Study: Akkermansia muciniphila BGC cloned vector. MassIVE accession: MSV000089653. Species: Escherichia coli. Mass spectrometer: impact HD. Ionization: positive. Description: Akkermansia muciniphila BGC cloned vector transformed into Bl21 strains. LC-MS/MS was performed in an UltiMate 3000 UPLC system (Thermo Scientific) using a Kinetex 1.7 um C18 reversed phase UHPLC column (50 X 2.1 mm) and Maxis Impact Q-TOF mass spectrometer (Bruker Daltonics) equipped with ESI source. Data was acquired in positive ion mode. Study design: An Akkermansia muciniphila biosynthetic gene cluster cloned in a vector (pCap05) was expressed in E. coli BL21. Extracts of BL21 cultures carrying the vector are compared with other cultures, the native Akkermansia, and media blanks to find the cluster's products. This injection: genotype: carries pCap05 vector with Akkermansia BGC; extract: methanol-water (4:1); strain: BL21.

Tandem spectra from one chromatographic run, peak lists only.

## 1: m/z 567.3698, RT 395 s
mz <- c(95.089, 102.985, 120.994, 277.178, 278.182, 279.191, 284.296, 327.161, 328.162, 329.172, 567.366)
ab <- c(2, 3, 4, 100, 21, 8, 2, 62, 9, 4, 12)

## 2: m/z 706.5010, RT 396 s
mz <- c(95.087, 97.102, 109.102, 135.119, 137.134, 141.092, 146.094, 147.118, 149.133, 166.123, 217.197, 235.205, 239.238, 251.202, 278.249, 282.278, 283.280, 291.227, 294.245, 309.240, 311.261, 313.275, 314.279, 338.137, 435.351, 481.386, 547.473, 548.472, 549.479, 563.467, 564.480, 565.481, 576.369, 577.368, 590.380, 704.484)
ab <- c(8, 3, 5, 3, 3, 5, 5, 4, 3, 5, 5, 5, 5, 8, 5, 3, 3, 3, 3, 4, 4, 15, 3, 11, 3, 5, 100, 40, 9, 33, 6, 4, 14, 6, 3, 10)

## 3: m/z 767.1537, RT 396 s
mz <- c(131.052, 195.004, 196.009, 225.060, 339.053, 340.061, 341.055, 359.041, 360.031, 361.035, 411.090, 412.094, 416.043, 417.032, 418.028, 432.067, 433.063, 491.056, 515.280, 527.091, 577.517, 578.525, 591.539, 592.537, 599.495, 767.153)
ab <- c(1, 13, 1, 1, 1, 1, 1, 1, 1, 1, 1, 1, 1, 2, 1, 1, 1, 1, 1, 1, 7, 3, 2, 1, 1, 100)

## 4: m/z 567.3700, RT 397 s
mz <- c(95.087, 120.997, 133.084, 277.178, 278.180, 279.192, 284.294, 311.296, 313.182, 326.159, 327.161, 328.165, 329.172, 330.172, 567.367)
ab <- c(5, 5, 2, 100, 10, 12, 4, 3, 7, 2, 50, 10, 9, 3, 10)

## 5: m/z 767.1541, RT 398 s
mz <- c(97.103, 176.996, 195.004, 265.255, 339.290, 418.037, 515.280, 577.518, 578.519, 579.527, 591.535, 592.537, 593.557, 599.501, 617.515, 767.152)
ab <- c(4, 4, 95, 4, 4, 3, 5, 58, 17, 4, 11, 6, 4, 6, 3, 100)

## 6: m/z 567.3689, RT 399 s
mz <- c(120.995, 277.177, 278.183, 279.193, 311.291, 327.162, 328.167, 329.179, 567.369)
ab <- c(4, 100, 9, 11, 4, 44, 9, 12, 10)

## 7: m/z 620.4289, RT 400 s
mz <- c(163.148, 224.205, 248.980, 269.938, 287.945, 288.933, 289.944, 290.928, 291.941, 299.258, 311.951, 331.954, 351.960, 352.948, 353.956, 371.969, 391.973, 393.969, 395.967, 411.982, 413.977, 415.973, 416.958, 455.988, 457.982, 475.992, 477.989, 478.986, 479.410, 480.416, 494.007, 540.006, 541.011, 558.016, 559.023, 602.023)
ab <- c(5, 3, 2, 2, 3, 2, 5, 3, 2, 8, 3, 10, 8, 3, 7, 2, 3, 22, 4, 3, 11, 13, 3, 18, 5, 20, 41, 4, 20, 8, 2, 100, 10, 30, 5, 2)

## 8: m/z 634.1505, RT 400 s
mz <- c(73.049, 74.050, 167.055, 183.177, 223.064, 224.064, 225.065, 226.058, 227.039, 268.988, 285.013, 286.003, 287.009, 288.007, 299.063, 300.061, 301.059, 302.059, 303.061, 356.070, 357.071, 358.070, 359.068, 360.028, 361.030, 373.100, 374.087, 375.088, 432.087, 491.408, 634.151)
ab <- c(14, 5, 6, 5, 19, 6, 10, 5, 4, 4, 7, 9, 12, 4, 10, 9, 19, 4, 7, 20, 28, 24, 15, 5, 13, 5, 4, 5, 5, 5, 100)

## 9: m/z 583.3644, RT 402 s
mz <- c(277.179, 311.296, 343.153, 401.197, 415.172, 416.180, 417.179, 475.993, 558.020, 583.365)
ab <- c(2, 1, 2, 2, 2, 1, 1, 1, 1, 100)

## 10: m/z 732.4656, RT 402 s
mz <- c(602.334, 674.385, 676.402, 677.411, 730.451, 732.465)
ab <- c(1, 1, 6, 2, 15, 100)

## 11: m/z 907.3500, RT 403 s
mz <- c(515.190, 886.365, 887.374, 907.349)
ab <- c(1, 1, 1, 100)

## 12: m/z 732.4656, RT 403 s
mz <- c(452.263, 589.486, 602.322, 620.344, 636.448, 674.385, 675.396, 676.402, 677.399, 730.450, 732.465)
ab <- c(1, 1, 1, 1, 1, 3, 2, 7, 2, 39, 100)

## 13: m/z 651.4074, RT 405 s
mz <- c(167.981, 521.271, 530.426, 593.333, 595.349, 596.353, 649.395, 651.408)
ab <- c(2, 3, 3, 3, 9, 2, 42, 100)

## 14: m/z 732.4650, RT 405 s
mz <- c(144.065, 163.147, 164.009, 325.274, 332.222, 392.242, 452.262, 453.266, 467.411, 563.502, 589.420, 589.484, 591.493, 592.537, 636.443, 637.451, 638.454, 674.388, 676.401, 677.407, 730.451, 732.465)
ab <- c(2, 3, 3, 2, 2, 4, 14, 5, 2, 5, 3, 2, 2, 2, 12, 8, 2, 2, 5, 3, 49, 100)

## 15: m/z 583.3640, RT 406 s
mz <- c(87.044, 123.045, 193.016, 277.181, 401.198, 402.191, 415.173, 416.178, 583.364)
ab <- c(2, 2, 2, 2, 14, 2, 3, 2, 100)

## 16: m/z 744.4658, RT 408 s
mz <- c(195.004, 551.499, 577.522, 632.337, 679.412, 688.402, 689.406, 690.419, 744.466)
ab <- c(3, 1, 2, 1, 1, 5, 2, 1, 100)

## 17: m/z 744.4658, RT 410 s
mz <- c(101.074, 106.071, 195.004, 239.234, 577.517, 587.497, 678.408, 688.396, 689.409, 744.466)
ab <- c(2, 2, 15, 1, 9, 1, 1, 5, 3, 100)

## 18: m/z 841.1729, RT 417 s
mz <- c(73.048, 223.065, 225.063, 285.013, 299.058, 339.055, 340.059, 341.058, 344.977, 346.982, 355.071, 357.052, 359.028, 360.023, 361.027, 379.048, 402.980, 413.071, 415.037, 416.039, 417.036, 418.042, 418.999, 419.999, 420.998, 431.081, 432.068, 433.067, 447.119, 485.117, 486.115, 491.059, 492.051, 601.104, 602.095, 841.171)
ab <- c(1, 1, 1, 1, 1, 1, 1, 1, 1, 1, 1, 1, 1, 1, 1, 1, 1, 1, 2, 2, 3, 1, 1, 1, 1, 1, 1, 1, 1, 2, 1, 1, 1, 1, 1, 100)

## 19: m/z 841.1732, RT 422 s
mz <- c(175.134, 339.143, 356.152, 357.147, 374.165, 389.250, 402.156, 403.152, 420.990, 448.163, 458.216, 459.223, 481.424, 514.277, 577.514, 754.440, 755.435, 841.172)
ab <- c(3, 3, 7, 3, 3, 2, 14, 4, 3, 3, 5, 3, 4, 3, 3, 5, 3, 100)

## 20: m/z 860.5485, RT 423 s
mz <- c(804.491, 858.531, 860.548)
ab <- c(2, 50, 100)

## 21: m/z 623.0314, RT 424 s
mz <- c(289.943, 331.953, 351.958, 353.957, 393.970, 413.976, 415.973, 455.988, 457.982, 475.994, 477.989, 478.989, 481.426, 482.427, 540.006, 541.008, 558.016, 559.018, 623.031)
ab <- c(5, 9, 7, 4, 20, 13, 12, 16, 5, 17, 30, 4, 26, 9, 84, 9, 29, 4, 100)

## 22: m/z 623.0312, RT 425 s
mz <- c(289.944, 331.952, 351.960, 373.964, 393.971, 395.963, 413.977, 415.972, 455.987, 457.984, 475.992, 477.990, 478.983, 481.425, 482.429, 540.006, 541.006, 558.017, 623.032)
ab <- c(6, 8, 7, 4, 16, 4, 11, 9, 15, 5, 16, 27, 3, 18, 6, 83, 11, 28, 100)

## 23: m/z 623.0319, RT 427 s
mz <- c(125.993, 269.938, 287.948, 289.943, 290.928, 291.939, 331.955, 351.960, 353.958, 373.967, 393.972, 413.979, 415.972, 455.988, 457.987, 475.995, 477.989, 478.993, 481.427, 482.434, 540.005, 541.008, 558.016, 559.021, 623.032)
ab <- c(4, 4, 4, 5, 4, 4, 9, 8, 4, 4, 17, 14, 12, 17, 5, 21, 33, 4, 13, 5, 84, 10, 28, 4, 100)

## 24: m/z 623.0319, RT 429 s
mz <- c(125.993, 289.945, 329.961, 331.954, 333.951, 351.961, 353.957, 393.972, 413.977, 415.973, 455.987, 457.982, 475.994, 477.989, 481.426, 482.430, 540.005, 541.008, 558.016, 623.032)
ab <- c(3, 7, 3, 9, 4, 7, 4, 13, 12, 11, 15, 5, 20, 29, 11, 4, 74, 9, 26, 100)

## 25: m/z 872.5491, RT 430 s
mz <- c(816.477, 817.500, 872.549)
ab <- c(2, 2, 100)

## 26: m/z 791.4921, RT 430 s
mz <- c(198.976, 679.363, 735.428, 736.432, 791.492)
ab <- c(1, 1, 5, 2, 100)

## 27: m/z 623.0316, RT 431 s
mz <- c(269.937, 287.948, 289.945, 331.955, 333.950, 351.962, 393.970, 395.966, 413.977, 415.972, 455.988, 457.984, 475.992, 477.988, 478.992, 481.424, 540.006, 541.008, 558.015, 623.031)
ab <- c(4, 3, 5, 9, 4, 5, 16, 4, 10, 10, 14, 4, 14, 26, 4, 10, 74, 8, 25, 100)

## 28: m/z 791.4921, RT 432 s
mz <- c(661.355, 735.429, 736.436, 791.491)
ab <- c(1, 6, 2, 100)

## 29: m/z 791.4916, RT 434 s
mz <- c(198.977, 661.357, 735.429, 736.430, 737.437, 791.492)
ab <- c(1, 1, 6, 2, 1, 100)

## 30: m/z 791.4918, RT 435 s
mz <- c(198.974, 661.362, 662.355, 735.430, 736.431, 737.441, 791.492)
ab <- c(1, 1, 1, 6, 3, 1, 100)
